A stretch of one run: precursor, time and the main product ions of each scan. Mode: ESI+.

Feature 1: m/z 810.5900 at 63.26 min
#peak_mz,Height
184.0131,0.088
626.6504,0.034
627.6161,0.062
669.6663,0.133
750.7020,1.000
751.5626,0.783

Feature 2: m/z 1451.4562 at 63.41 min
#peak_mz,Height
669.4969,0.212
852.0977,0.824
855.6770,0.837
1170.2325,0.392
1292.8807,0.319
1382.4786,0.325
1391.3761,0.188
1392.2875,1.000
1421.9161,0.616
1431.3936,0.173
1433.3451,0.209

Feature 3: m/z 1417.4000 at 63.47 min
#peak_mz,Height
449.1441,0.161
826.5348,0.141
877.2880,0.202
953.4543,0.664
954.3029,0.146
1315.6816,0.172
1357.5176,1.000
1363.8405,0.188
1387.6595,0.474
1399.6012,0.263
1401.2966,0.583

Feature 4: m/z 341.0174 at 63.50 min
#peak_mz,Height
324.9865,0.669
341.0177,1.000

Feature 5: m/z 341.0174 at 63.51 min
#peak_mz,Height
111.1216,0.039
209.1456,0.079
229.1766,0.031
235.1432,0.031
241.0370,0.030
253.2772,0.074
259.2942,0.045
267.3253,0.140
281.1446,0.274
282.9447,0.055
295.2259,0.100
296.2225,0.050
299.2461,0.116
305.3220,0.068
322.2849,0.121
323.2070,0.438
324.9978,1.000
326.0376,0.375
327.0841,0.053

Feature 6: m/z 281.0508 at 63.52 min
#peak_mz,Height
81.1133,0.048
123.1133,0.090
125.1325,0.059
135.1679,0.033
137.1001,0.075
139.1280,0.051
197.0259,0.034
205.2483,0.049
206.1272,0.040
221.1838,0.294
223.2182,0.057
225.1709,0.033
235.2349,0.054
239.2593,0.036
245.2099,0.214
263.2069,1.000
264.2726,0.110

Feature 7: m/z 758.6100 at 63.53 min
#peak_mz,Height
184.0309,0.385
281.0320,0.228
339.3581,0.116
341.0445,0.042
364.2928,0.330
367.3094,0.292
390.2547,0.114
392.2983,1.000
392.9874,0.045
395.3722,0.120
420.3228,0.534
429.1168,0.119
446.4615,0.044
503.0959,0.227
617.6509,0.122
699.5452,0.076
740.6576,0.312

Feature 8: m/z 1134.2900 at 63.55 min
#peak_mz,Height
250.9038,0.203
266.9178,0.361
267.9928,0.179
269.0029,0.209
280.9989,0.395
283.0444,0.307
325.0211,0.233
326.9206,0.195
340.9473,0.407
342.0280,0.307
342.9958,0.552
355.0883,1.000
356.0662,0.473
357.0316,0.900
358.0659,0.256
358.9534,0.153
371.0345,0.970
372.1111,0.546
373.0763,0.791
374.0322,0.207
375.0143,0.189
429.1480,0.419
430.1805,0.427
431.1265,0.631
432.0658,0.298
445.1874,0.689
446.1170,0.726
447.1271,0.937
448.1143,0.334
449.1091,0.211
503.0375,0.163
504.2286,0.149
505.2024,0.232
506.1297,0.147
507.2688,0.142
521.1310,0.269

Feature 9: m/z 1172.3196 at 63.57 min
#peak_mz,Height
348.4109,0.252
359.2839,0.245
768.5853,0.237
776.4351,0.220
781.3402,0.348
794.6136,0.607
806.5533,0.553
820.3445,0.580
835.7279,0.463
837.6826,0.237
843.7803,0.329
857.5609,0.249
873.0155,0.260
873.8118,0.413
888.0283,0.237
910.4994,0.232
920.4048,0.358
964.7673,0.268
1003.2034,0.399
1003.8898,0.302
1010.8362,0.352
1011.7721,0.376
1042.1112,0.401
1079.2465,0.212
1092.0511,0.280
1107.1097,0.307
1110.3306,0.314
1112.9829,0.475
1113.9146,0.231
1126.4553,0.205
1129.8223,0.679
1132.4585,0.254
1137.7048,0.247
1142.0093,0.286
1155.0685,1.000
1156.2410,0.738

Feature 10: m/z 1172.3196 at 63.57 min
#peak_mz,Height
298.3029,0.207
546.6058,0.426
565.3362,0.294
639.5328,0.221
729.5773,0.306
742.6624,0.229
758.8685,0.768
774.6934,0.702
789.8782,0.384
809.8079,0.521
829.8495,0.297
869.8776,0.341
871.4562,0.415
898.8738,0.272
907.8523,0.219
911.2136,0.484
913.1411,0.276
919.0603,0.382
919.8074,0.279
923.8916,0.492
925.8826,0.349
928.1498,0.214
929.4701,0.323
1026.9138,0.256
1028.7628,0.374
1039.0635,0.522
1050.8838,0.281
1068.8226,0.236
1089.7803,0.631
1098.2008,0.250
1109.3910,0.573
1127.4662,0.423
1136.1072,0.911
1150.4409,1.000
1153.7859,0.701
1155.0865,0.707

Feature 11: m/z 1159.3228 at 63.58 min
#peak_mz,Height
251.0826,0.095
267.2142,0.375
269.0204,0.102
281.1261,0.223
282.1057,0.137
341.0930,0.354
342.1370,0.191
355.1378,0.705
356.1877,0.595
371.1157,1.000
372.2360,0.370
429.1851,0.362
430.2277,0.210
445.1225,0.767
446.2115,0.288
503.3224,0.096
505.5854,0.083
519.3719,0.198
579.2656,0.121
594.2476,0.104
657.5226,0.089
767.5078,0.084
782.6600,0.093
798.7612,0.087
809.7161,0.159
835.6128,0.202
857.7145,0.112
997.8893,0.363
1036.9404,0.086
1057.8303,0.108
1085.5067,0.133
1087.0428,0.081
1099.4039,0.120
1100.5790,0.163
1141.1982,0.499
1142.1256,0.166

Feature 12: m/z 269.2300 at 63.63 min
#peak_mz,Height
93.0829,0.242
95.0610,0.138
105.0673,0.036
107.1474,0.107
109.1371,0.200
119.1031,0.107
121.0533,0.148
123.1535,0.140
127.0916,0.084
133.0653,0.110
135.1145,0.109
145.0881,0.127
147.0904,0.076
149.1406,0.122
157.0362,0.136
159.0929,0.178
161.0884,0.161
163.1749,0.155
171.0742,0.068
173.0632,0.270
175.1241,0.406
177.1051,0.229
185.0844,0.149
187.1447,0.237
189.2218,0.242
199.1109,0.254
201.1618,0.089
209.1007,0.044
213.1547,1.000
214.2582,0.040
223.2403,0.056
227.1361,0.250
233.1782,0.202
241.0858,0.090
251.2315,0.734
252.1833,0.051

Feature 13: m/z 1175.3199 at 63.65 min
#peak_mz,Height
281.0414,0.308
429.1294,0.325
549.3186,0.237
603.8706,0.454
629.7018,0.334
639.4105,0.235
687.5575,0.246
779.8815,0.246
809.6469,0.378
811.4197,0.388
813.7916,0.402
838.5891,0.246
851.0664,0.536
886.2693,0.340
897.7784,0.293
915.8403,0.296
917.6851,0.284
935.8093,0.538
937.5212,0.262
938.7627,0.350
961.7487,0.244
989.7786,0.301
1051.8422,0.286
1071.8344,0.404
1077.8236,0.577
1086.7844,0.303
1089.0137,0.304
1093.9711,0.341
1106.1652,0.294
1116.1119,0.894
1117.0845,0.251
1138.5007,0.340
1142.9917,0.429
1156.5950,0.896
1157.4354,1.000
1158.1167,0.594

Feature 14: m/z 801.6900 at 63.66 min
#peak_mz,Height
184.0405,1.000
184.8438,0.056
660.6785,0.152
783.7809,0.194

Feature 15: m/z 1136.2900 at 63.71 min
#peak_mz,Height
164.2105,0.874
179.8967,0.879
243.2120,0.920
244.7675,0.837
257.0534,0.866
316.2384,0.895
445.9042,0.855
459.2056,0.797
521.1396,1.000
801.6166,0.977
837.9199,0.961
970.2419,0.844
1006.5792,0.936
1074.4751,1.000

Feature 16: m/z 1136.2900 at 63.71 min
#peak_mz,Height
267.1068,0.472
268.0439,0.233
269.0511,0.176
281.1321,0.204
282.1396,0.178
327.0301,0.369
341.0259,0.369
342.0248,0.477
343.0653,0.497
344.1058,0.224
345.1491,0.186
355.2742,0.280
356.1630,0.241
357.0850,1.000
358.0850,0.434
371.1911,0.278
372.3101,0.475
373.1943,0.841
374.0834,0.624
375.2114,0.263
430.2315,0.426
431.1769,0.310
432.2751,0.383
433.2805,0.239
445.2651,0.320
446.1853,0.597
447.1545,0.730
448.1987,0.344
449.1848,0.246
505.2185,0.174
506.0544,0.307
507.2624,0.222
520.1741,0.238
522.2408,0.354
1118.2340,0.356
1119.0269,0.265

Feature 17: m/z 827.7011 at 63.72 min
#peak_mz,Height
184.0001,1.000
184.9562,0.036
685.6316,0.045
686.6605,0.314
767.6359,0.082
768.6130,0.078
769.6622,0.037
809.0527,0.033
809.7565,0.370

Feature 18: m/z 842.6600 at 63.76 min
#peak_mz,Height
184.0053,1.000
656.6338,0.031
657.6301,0.348
757.7024,0.053
782.8704,0.043
783.7036,0.068
784.6537,0.058
824.7822,0.067

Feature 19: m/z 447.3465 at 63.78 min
#peak_mz,Height
85.1192,0.194
99.0842,0.134
141.0834,0.685
148.9597,0.063
289.0882,1.000
307.1788,0.318
431.2303,0.043

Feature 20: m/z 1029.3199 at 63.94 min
#peak_mz,Height
139.1142,0.037
163.0608,0.044
218.8437,0.031
223.0642,0.055
237.0790,1.000
238.0793,0.355
239.0749,0.251
240.0796,0.048
311.0988,0.061
355.9279,0.034
412.6795,0.041
532.9639,0.032
542.1040,0.036
787.0051,0.035
834.9502,0.035

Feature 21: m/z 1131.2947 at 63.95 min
#peak_mz,Height
251.0674,0.083
252.0159,0.216
265.0424,0.097
267.0499,0.301
268.1306,0.173
270.0366,0.102
281.0994,0.250
282.1720,0.278
283.1192,0.100
284.1471,0.082
324.9659,0.346
326.0869,0.129
341.0983,0.562
341.9966,0.373
343.0027,0.214
355.1042,0.563
356.1716,0.509
357.1538,0.643
358.1106,0.284
371.0995,1.000
372.1950,0.702
373.1838,0.507
374.2563,0.185
429.2127,0.514
430.2486,0.431
431.1949,0.327
445.2301,0.753
446.2247,0.324
447.2315,0.389
448.1869,0.252
503.1639,0.092
504.2969,0.090
520.2789,0.095
521.1575,0.181
884.7903,0.075
1098.3944,0.071

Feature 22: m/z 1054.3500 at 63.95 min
#peak_mz,Height
237.0582,0.072
281.0244,0.143
325.0062,0.043
341.2261,0.076
355.1290,0.297
402.3356,0.055
403.3535,0.161
417.3356,0.046
429.0764,0.183
431.3977,0.074
443.2404,0.072
502.4017,0.048
503.2407,0.108
592.8093,0.047
608.6345,0.050
614.6757,0.044
755.4426,0.150
773.1426,0.068
782.9774,0.086
830.8818,0.058
835.7789,0.053
838.7301,0.053
908.3873,0.043
912.6431,0.043
924.9325,0.053
938.8340,0.111
955.2460,0.084
973.3007,0.082
976.2213,0.127
977.3011,1.000
994.0282,0.123
995.5651,0.087
1009.2936,0.068
1032.6276,0.057
1036.0568,0.415
1037.0199,0.279

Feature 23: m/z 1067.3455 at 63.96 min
#peak_mz,Height
402.4922,0.142
428.4341,0.173
430.3445,0.296
463.2877,0.133
485.2932,0.140
635.6459,0.384
653.1605,0.134
713.3180,0.147
731.7031,0.266
732.8955,0.139
744.3623,0.133
757.6981,0.284
758.5599,0.268
759.7791,0.745
760.7767,0.194
762.9226,0.311
771.5472,0.181
785.8101,0.464
786.6501,0.429
811.9719,0.132
815.8579,0.187
823.7861,0.153
837.9364,0.463
838.6119,0.199
856.8546,0.138
862.6603,0.153
877.8129,0.144
930.9929,0.131
980.0875,0.321
1007.9752,0.468
1008.7444,0.177
1011.8265,0.567
1023.9866,0.233
1031.0911,0.148
1048.9973,0.202
1050.0265,1.000

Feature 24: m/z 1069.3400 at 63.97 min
#peak_mz,Height
273.2697,0.125
308.3110,0.142
397.3844,0.121
429.1506,0.111
444.4688,0.154
445.1118,0.150
449.4588,0.095
481.2448,0.146
616.5398,0.177
635.7365,0.143
649.6936,0.249
663.8015,0.159
668.4821,0.163
701.6501,0.100
732.5721,0.173
758.8116,0.187
759.4365,0.186
760.9821,0.114
761.8527,0.315
787.5908,0.096
815.5909,0.110
864.8837,0.127
881.6321,0.102
898.1345,0.141
936.3513,0.129
941.6971,0.292
966.8423,0.374
968.3231,0.100
981.9445,0.094
984.7009,0.113
996.0023,0.183
1011.8226,0.344
1039.8933,0.116
1051.0828,0.277
1052.0657,1.000
1069.3459,0.664

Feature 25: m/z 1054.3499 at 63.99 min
#peak_mz,Height
266.9938,0.077
281.0593,0.103
311.0079,0.099
341.1369,0.107
356.0251,0.092
357.2197,0.091
369.0668,0.062
429.2239,0.169
431.1049,0.059
443.5114,0.084
445.1641,0.069
491.0852,0.073
503.8144,0.135
505.2447,0.105
536.2944,0.059
595.1404,0.058
702.6160,0.092
730.7167,0.100
774.6754,0.121
796.8276,0.063
804.5560,0.100
836.0002,0.067
836.9524,0.074
846.7990,0.063
868.1222,0.057
926.0526,0.099
979.2523,1.000
994.8593,0.070
995.9526,0.082
996.6830,0.125
1011.5431,0.083
1014.8328,0.059
1020.6488,0.083
1022.6348,0.124
1037.9119,0.317
1039.0380,0.239

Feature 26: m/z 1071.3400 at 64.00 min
#peak_mz,Height
250.9326,0.088
251.9604,0.084
267.0916,0.113
280.9536,0.314
326.0910,0.174
326.9335,0.087
340.9889,0.774
341.9579,0.302
355.0872,0.542
356.1394,0.308
371.1580,0.679
372.0799,0.306
429.0743,1.000
430.1507,0.205
445.1366,0.625
446.1428,0.435
503.1591,0.186
504.3123,0.151
562.3736,0.135
762.5076,0.095
790.1705,0.156
809.9249,0.189
824.7555,0.102
836.6597,0.113
841.9442,0.127
873.6484,0.104
885.9451,0.078
948.1002,0.198
1011.2264,0.176
1012.0078,0.113
1013.1132,0.078
1015.6036,0.084
1028.2023,0.096
1035.8143,0.120
1052.8145,0.177
1053.8402,0.298

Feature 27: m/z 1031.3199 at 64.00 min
#peak_mz,Height
163.0612,0.048
223.0632,0.063
237.0789,1.000
238.0792,0.456
239.0758,0.504
240.0754,0.111
241.0720,0.042
311.0949,0.042
312.1003,0.059
583.9224,0.030

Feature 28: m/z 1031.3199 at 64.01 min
#peak_mz,Height
237.0111,0.043
981.3783,0.132
982.3165,1.000
1031.3242,0.262

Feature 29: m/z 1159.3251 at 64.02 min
#peak_mz,Height
267.0271,0.294
268.0905,0.263
282.2021,0.212
297.0561,0.323
341.1476,0.750
342.2086,0.431
343.2057,0.229
355.0706,0.436
356.1663,0.532
357.1681,0.222
371.1246,0.917
372.0948,0.750
373.0969,0.212
429.1724,1.000
431.1068,0.338
432.1598,0.312
445.1757,0.214
446.2444,0.598
447.0454,0.192
504.2746,0.200
651.4567,0.226
719.1662,0.188
838.0052,0.309
842.8380,0.248
984.2572,0.353
998.8984,0.211
1000.0514,0.283
1019.1600,0.192
1023.1311,0.233
1101.1761,0.362
1103.0602,0.208
1112.3969,0.619
1126.5916,0.391
1131.4784,0.244
1143.2070,0.667
1144.1929,0.320

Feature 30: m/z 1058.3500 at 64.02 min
#peak_mz,Height
266.0019,0.166
283.1127,0.198
357.1058,0.317
429.8238,0.286
431.3184,0.518
505.1569,0.236
506.2746,0.178
625.4966,0.163
649.6968,0.170
650.7323,0.402
652.6156,0.178
653.5302,0.186
663.5896,0.172
725.7510,0.396
732.5968,0.172
734.7932,0.275
742.5244,0.170
787.6290,0.281
802.5851,0.392
838.6343,0.197
870.7042,0.158
901.9967,0.199
923.8091,0.176
943.0101,0.188
944.9467,0.181
970.1349,0.351
980.5381,0.342
981.3221,0.857
1011.8477,0.159
1013.1666,0.284
1015.1129,0.223
1022.2297,0.210
1029.9304,0.368
1039.3811,0.582
1040.1337,1.000
1041.0626,0.836

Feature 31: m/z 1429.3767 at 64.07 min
#peak_mz,Height
342.2392,0.122
355.9608,0.600
429.2009,0.279
464.5176,0.777
563.2751,0.075
563.9999,0.834
790.6870,0.252
800.7469,0.237
819.5187,0.186
825.7577,0.332
1058.4847,0.200
1113.7023,0.553
1317.6790,0.219
1371.1991,0.684
1392.1809,0.256
1412.3000,1.000

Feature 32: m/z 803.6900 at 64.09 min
#peak_mz,Height
183.9975,1.000
184.9656,0.228
186.0005,0.075
662.6602,0.271
679.6453,0.048
744.6384,0.047
759.6180,0.120
760.6083,0.187
784.7943,0.072
785.7456,0.213

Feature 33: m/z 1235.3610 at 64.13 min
#peak_mz,Height
282.1349,0.053
301.0181,0.090
325.1182,0.168
343.0540,0.077
355.0433,0.249
357.0262,0.158
429.1716,0.418
430.1382,0.065
503.1530,0.065
504.2271,0.115
505.2298,0.088
758.4521,0.069
871.0876,0.101
980.6644,0.302
1185.3282,0.110
1187.2029,1.000
1188.3875,0.195
1201.4543,0.373
1208.2084,0.261
1217.9474,0.170

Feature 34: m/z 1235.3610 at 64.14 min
#peak_mz,Height
281.0770,0.059
341.2060,0.031
342.0096,0.035
355.2311,0.062
429.9747,0.036
504.2128,0.073
571.5204,0.106
627.4115,0.206
633.1818,0.130
1136.2244,0.217
1170.5386,0.041
1174.9191,0.059
1185.3446,0.261
1186.3691,1.000
1200.3301,0.163
1235.3517,0.147

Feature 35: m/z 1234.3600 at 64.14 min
#peak_mz,Height
251.0353,0.121
265.1037,0.075
281.0829,0.068
309.2588,0.148
311.2839,0.143
324.9466,0.060
341.1136,0.072
355.1686,0.321
369.1924,0.103
429.1869,0.205
445.3994,0.067
503.2562,0.261
636.2921,0.050
725.8142,0.058
744.4758,0.086
810.9905,0.063
828.5144,0.097
871.6946,0.080
947.3131,0.110
962.8124,0.092
1129.9949,0.045
1153.2400,0.113
1176.3221,0.038
1178.9202,0.116
1184.0862,0.218
1185.2825,1.000
1186.1624,0.068
1196.3396,0.060
1199.6680,0.109
1216.1597,0.114

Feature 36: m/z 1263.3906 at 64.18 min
#peak_mz,Height
281.0373,0.075
311.1562,0.120
325.0190,0.370
326.0578,0.048
326.9891,0.118
341.0150,0.319
342.1462,0.120
343.1107,0.201
355.0531,0.888
356.1085,0.586
357.1203,0.123
369.0244,0.246
371.0750,0.205
415.2886,0.192
429.2342,0.528
430.9434,1.000
433.4944,0.112
445.1908,0.189
446.0887,0.057
503.2504,0.333
505.0932,0.294
520.1764,0.172
579.2097,0.287
632.4178,0.245
727.2861,0.104
916.3846,0.265
1079.1273,0.269
1186.9368,0.629
1201.5087,0.711
1205.1409,0.119
1220.2081,0.218
1236.1616,0.161

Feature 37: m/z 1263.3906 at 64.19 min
#peak_mz,Height
281.0265,0.346
282.0770,0.328
325.0233,0.137
326.8576,0.051
341.0360,0.244
355.1721,0.456
356.1417,0.308
369.1911,0.115
371.1104,0.136
415.0252,0.134
429.1037,0.994
430.1940,0.713
445.1311,0.395
446.1030,0.244
503.1847,0.327
756.7035,0.179
1186.2078,1.000
1186.8130,0.263
1199.5358,0.456
1200.4611,0.828
1203.0695,0.365

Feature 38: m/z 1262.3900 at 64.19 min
#peak_mz,Height
267.1153,0.061
281.1655,0.264
325.0472,0.100
327.0358,0.077
341.0355,0.203
355.1707,1.000
371.2226,0.124
415.1325,0.059
429.1404,0.687
430.1109,0.068
442.2409,0.075
445.1887,0.113
497.2664,0.057
503.0223,0.334
577.4901,0.067
651.8416,0.131
741.9288,0.064
753.8698,0.076
829.2104,0.038
934.3629,0.124
963.3047,0.036
1170.1117,0.097
1185.3419,0.242
1199.2152,0.201
1204.0979,0.037
1244.0049,0.062
1246.5354,0.169

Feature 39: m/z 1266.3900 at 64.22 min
#peak_mz,Height
281.1117,0.214
281.9810,0.044
282.9668,0.041
283.9546,0.061
295.0471,0.039
325.1443,0.060
327.9305,0.105
340.0078,0.052
341.0306,0.068
343.0915,0.281
355.0621,0.272
356.0290,0.119
357.0611,0.149
371.0783,0.137
372.1403,0.109
400.8929,0.061
429.0976,0.465
430.1809,0.447
431.1528,0.305
433.0690,0.090
447.2997,0.071
503.1223,0.234
504.1264,0.053
505.2415,0.208
506.2450,0.093
521.0959,0.034
528.7169,0.034
629.5173,0.089
786.1056,0.043
1007.2039,0.056
1120.9062,0.065
1188.0103,0.042
1189.3207,1.000
1203.3805,0.365
1215.1199,0.105
1248.1348,0.076

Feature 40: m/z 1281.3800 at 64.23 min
#peak_mz,Height
595.5027,0.593
699.6029,0.319
753.9520,0.330
960.8049,0.957
1036.8073,0.750
1095.9595,0.558
1105.3268,0.415
1193.3765,0.580
1221.3788,0.337
1223.0199,0.674
1265.3247,1.000

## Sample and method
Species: Mus musculus
Instrument: LTQ Orbitrap Velos
Study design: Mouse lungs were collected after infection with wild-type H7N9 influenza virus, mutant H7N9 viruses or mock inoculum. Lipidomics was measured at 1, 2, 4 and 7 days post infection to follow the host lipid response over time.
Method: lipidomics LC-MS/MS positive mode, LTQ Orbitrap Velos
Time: 7 days
Material: lung
Project: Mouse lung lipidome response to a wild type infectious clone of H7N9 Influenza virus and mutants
